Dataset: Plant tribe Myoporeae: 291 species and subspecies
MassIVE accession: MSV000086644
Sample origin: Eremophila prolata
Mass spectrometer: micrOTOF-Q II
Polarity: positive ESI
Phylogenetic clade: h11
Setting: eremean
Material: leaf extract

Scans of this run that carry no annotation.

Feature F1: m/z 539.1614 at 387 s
strong (>30%): 163.040 179.070 181.051 197.081
medium (5-30%): 133.063 151.075 161.059 162.062 177.054 180.075 198.086
weak (<5%): 359.104 377.105 379.081

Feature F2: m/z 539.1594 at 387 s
strong (>30%): 163.039 179.070 181.050 197.079
medium (5-30%): 109.067 133.067 151.074 161.060 180.076 182.056 198.086 377.116
weak (<5%): 323.128

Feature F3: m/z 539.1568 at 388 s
strong (>30%): 163.038 179.069 181.050 197.081
medium (5-30%): 133.064 151.074 161.059 180.075 182.049 198.087 377.115

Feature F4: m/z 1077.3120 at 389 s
strong (>30%): 197.081 359.111 377.122
medium (5-30%): 163.040 179.071 181.050 198.085 325.083 341.118 360.128 375.114 378.125 539.171 540.202

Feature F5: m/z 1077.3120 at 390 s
strong (>30%): 197.081 377.125
medium (5-30%): 163.041 179.071 181.050 198.086 325.100 341.123 359.116 375.115 378.131 521.161 539.176 540.178

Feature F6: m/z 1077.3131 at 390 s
strong (>30%): 197.080 377.123
medium (5-30%): 163.043 179.070 181.049 198.079 325.098 341.124 359.116 360.113 378.125 378.169 521.165 539.183

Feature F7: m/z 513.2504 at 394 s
strong (>30%): 149.096 167.106 311.152
medium (5-30%): 81.071 121.098 150.098 163.043 167.160 168.106 293.137 312.154 329.173 331.178 332.200

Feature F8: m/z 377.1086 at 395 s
strong (>30%): 163.039 179.072
medium (5-30%): 81.072 109.061 133.067 151.074 161.058 164.044 181.053 197.079
weak (<5%): 82.074 135.080

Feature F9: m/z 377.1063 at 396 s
strong (>30%): 163.039 179.068
medium (5-30%): 81.071 99.007 109.064 133.066 135.085 151.074 161.061 164.040 180.077 181.050 182.049 197.080

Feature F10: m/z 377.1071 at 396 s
strong (>30%): 151.076 163.038 179.072
medium (5-30%): 81.067 105.064 109.066 133.063 135.079 145.027 161.059 164.041 181.050 197.079 198.088

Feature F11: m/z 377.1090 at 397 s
strong (>30%): 163.038 179.071
medium (5-30%): 81.070 109.064 133.064 151.074 161.061 164.052 180.069 181.051 197.082
weak (<5%): 71.047 135.080 162.059

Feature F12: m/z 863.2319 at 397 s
strong (>30%): 163.037 325.089
medium (5-30%): 164.045 179.072 181.045 181.132 197.080 307.084 326.087 327.120 359.113 378.117 503.228
weak (<5%): 133.067

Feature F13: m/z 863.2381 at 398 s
strong (>30%): 163.041 325.091
medium (5-30%): 164.043 179.070 181.048 197.084 326.096
weak (<5%): 289.064 307.077 377.130 469.123

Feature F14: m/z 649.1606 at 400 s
strong (>30%): 163.039
medium (5-30%): 81.069 164.040 181.052 303.057 325.112 345.135
weak (<5%): 307.087 444.211

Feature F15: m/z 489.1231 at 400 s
strong (>30%): 163.040
medium (5-30%): 164.043 307.081

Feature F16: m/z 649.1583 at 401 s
strong (>30%): 163.039
medium (5-30%): 164.045 181.048 303.044 325.084
weak (<5%): 345.145

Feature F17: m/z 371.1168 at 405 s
strong (>30%): 163.040
medium (5-30%): 85.028 115.039 135.042 164.044 209.088
weak (<5%): 145.050

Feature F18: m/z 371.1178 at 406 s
strong (>30%): 163.038
medium (5-30%): 85.028 97.026 164.038 181.050 209.081
weak (<5%): 69.035 123.115 145.052

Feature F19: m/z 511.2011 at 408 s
strong (>30%): 163.039
medium (5-30%): 123.115 127.042 164.042 307.077 325.095 326.109
weak (<5%): 181.050 181.093 451.195

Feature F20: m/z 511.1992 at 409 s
strong (>30%): 163.038
medium (5-30%): 95.050 123.115 164.044 181.051 307.076 325.087 325.143

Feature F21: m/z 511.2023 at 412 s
strong (>30%): 163.040
medium (5-30%): 95.051 123.115 164.041 325.090
weak (<5%): 181.047

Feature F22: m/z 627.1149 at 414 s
strong (>30%): 163.038
medium (5-30%): 164.042 303.051 304.058 307.081 325.090
weak (<5%): 181.048

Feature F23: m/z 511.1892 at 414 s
strong (>30%): 163.040
medium (5-30%): 95.049 123.117 164.041 181.049 307.081 325.091

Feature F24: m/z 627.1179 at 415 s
strong (>30%): 163.039
medium (5-30%): 164.042 303.049 307.082 325.089
weak (<5%): 304.066

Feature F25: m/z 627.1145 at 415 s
strong (>30%): 163.039
medium (5-30%): 164.042 303.050 307.080 325.093

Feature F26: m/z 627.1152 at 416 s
strong (>30%): 163.039 303.048
medium (5-30%): 164.044 181.045 304.058 307.081 325.090

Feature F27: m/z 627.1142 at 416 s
strong (>30%): 163.040 303.049
medium (5-30%): 164.042 307.083 325.092
weak (<5%): 181.050 304.054

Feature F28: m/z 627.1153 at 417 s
strong (>30%): 163.039 303.049
medium (5-30%): 164.042 304.055 307.074 325.090

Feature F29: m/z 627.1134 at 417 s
strong (>30%): 163.039 303.049
medium (5-30%): 164.042 304.056 325.092
weak (<5%): 307.083

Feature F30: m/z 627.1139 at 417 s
strong (>30%): 163.039 303.049
medium (5-30%): 164.042 304.050 325.093

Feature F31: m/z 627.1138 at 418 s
strong (>30%): 163.039 303.048
medium (5-30%): 164.042 304.054 307.077 325.092

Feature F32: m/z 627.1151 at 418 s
strong (>30%): 163.039 303.050
medium (5-30%): 164.042 304.054 325.091

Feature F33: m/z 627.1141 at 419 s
strong (>30%): 163.039 303.050
medium (5-30%): 164.042 304.050 325.093

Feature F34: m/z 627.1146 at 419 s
strong (>30%): 163.039 303.050
medium (5-30%): 164.042 304.053 325.093

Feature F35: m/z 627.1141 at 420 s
strong (>30%): 163.039 303.050
medium (5-30%): 164.042 304.054 325.091

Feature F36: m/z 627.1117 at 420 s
strong (>30%): 163.039 303.049
medium (5-30%): 164.042 325.092
weak (<5%): 304.053

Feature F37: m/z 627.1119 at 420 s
strong (>30%): 163.039 303.050
medium (5-30%): 164.042 304.054 325.093

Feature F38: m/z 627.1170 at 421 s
strong (>30%): 163.039 303.049
medium (5-30%): 164.043 304.052 325.091

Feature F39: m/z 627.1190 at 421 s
strong (>30%): 163.039 303.051
medium (5-30%): 164.041 304.052 325.095

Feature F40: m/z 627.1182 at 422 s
strong (>30%): 163.039 303.049
medium (5-30%): 164.043 304.055 325.094

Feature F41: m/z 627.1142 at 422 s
strong (>30%): 163.039 303.050
medium (5-30%): 164.043 304.056 325.092

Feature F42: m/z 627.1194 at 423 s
strong (>30%): 163.039 303.050
medium (5-30%): 164.041 304.053 325.092

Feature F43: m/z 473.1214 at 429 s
strong (>30%): 163.038
medium (5-30%): 123.047 131.052 149.059 164.040 307.077 311.087
weak (<5%): 109.029 165.062 181.054

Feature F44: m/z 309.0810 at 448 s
strong (>30%): 163.038
medium (5-30%): 89.040 107.047 135.045 145.034 147.050 164.040
weak (<5%): 131.046 139.890 146.034 187.108 232.150

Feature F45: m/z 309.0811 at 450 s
strong (>30%): 163.038
medium (5-30%): 83.049 93.072 117.034 121.105 135.041 145.030 147.043 149.104 164.042 173.135 226.104 229.125 278.096

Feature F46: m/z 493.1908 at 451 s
strong (>30%): 163.040
medium (5-30%): 151.109 164.043 181.052 325.097
weak (<5%): 85.028 109.068

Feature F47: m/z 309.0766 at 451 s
strong (>30%): 163.040
medium (5-30%): 89.039 117.038 131.045 135.042 145.026 164.044 266.222

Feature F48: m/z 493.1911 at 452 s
strong (>30%): 163.039
medium (5-30%): 123.126 151.118 164.044 177.055 181.050 285.181 325.090
weak (<5%): 181.081 333.229

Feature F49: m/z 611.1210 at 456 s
strong (>30%): 147.044
medium (5-30%): 119.051 148.046 163.036 165.053 287.048 291.107 303.049 303.115 304.054 309.104
weak (<5%): 307.089

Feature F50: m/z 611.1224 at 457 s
strong (>30%): 147.043
medium (5-30%): 148.051 291.086 303.052 309.102
weak (<5%): 163.038 165.051 304.054 310.090

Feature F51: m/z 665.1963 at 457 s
strong (>30%): 163.040
medium (5-30%): 137.060 145.026 161.070 164.040 175.079 181.043 311.128 311.182 312.127 323.125 325.098
weak (<5%): 247.099 307.083

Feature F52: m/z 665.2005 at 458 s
strong (>30%): 163.040
medium (5-30%): 137.059 164.043 175.079 307.085 308.091 311.121 311.191 323.130 341.140
weak (<5%): 279.140 291.102 312.147 325.141

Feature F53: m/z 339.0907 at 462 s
strong (>30%): 145.029 177.055
medium (5-30%): 85.026 97.028 178.056
weak (<5%): 82.034 104.115 149.057

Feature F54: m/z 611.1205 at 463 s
strong (>30%): 147.044 303.049
medium (5-30%): 148.047 304.052 309.098
weak (<5%): 310.100

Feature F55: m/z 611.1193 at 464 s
strong (>30%): 147.044 303.050
medium (5-30%): 148.048 309.097
weak (<5%): 304.058

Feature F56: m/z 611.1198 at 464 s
strong (>30%): 147.044 303.050
medium (5-30%): 148.049 304.053 309.095
weak (<5%): 310.096

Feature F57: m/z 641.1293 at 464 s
strong (>30%): 177.054
medium (5-30%): 178.058 303.047 321.106 339.103

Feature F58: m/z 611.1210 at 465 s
strong (>30%): 147.044 303.049
medium (5-30%): 148.048 304.054 309.095

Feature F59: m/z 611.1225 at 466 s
strong (>30%): 147.044 303.049
medium (5-30%): 148.047 304.056 309.097

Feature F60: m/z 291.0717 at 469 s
strong (>30%): 163.039
medium (5-30%): 83.047 135.042 145.029 164.048 211.103 225.122
weak (<5%): 95.082 137.060 175.071 199.066
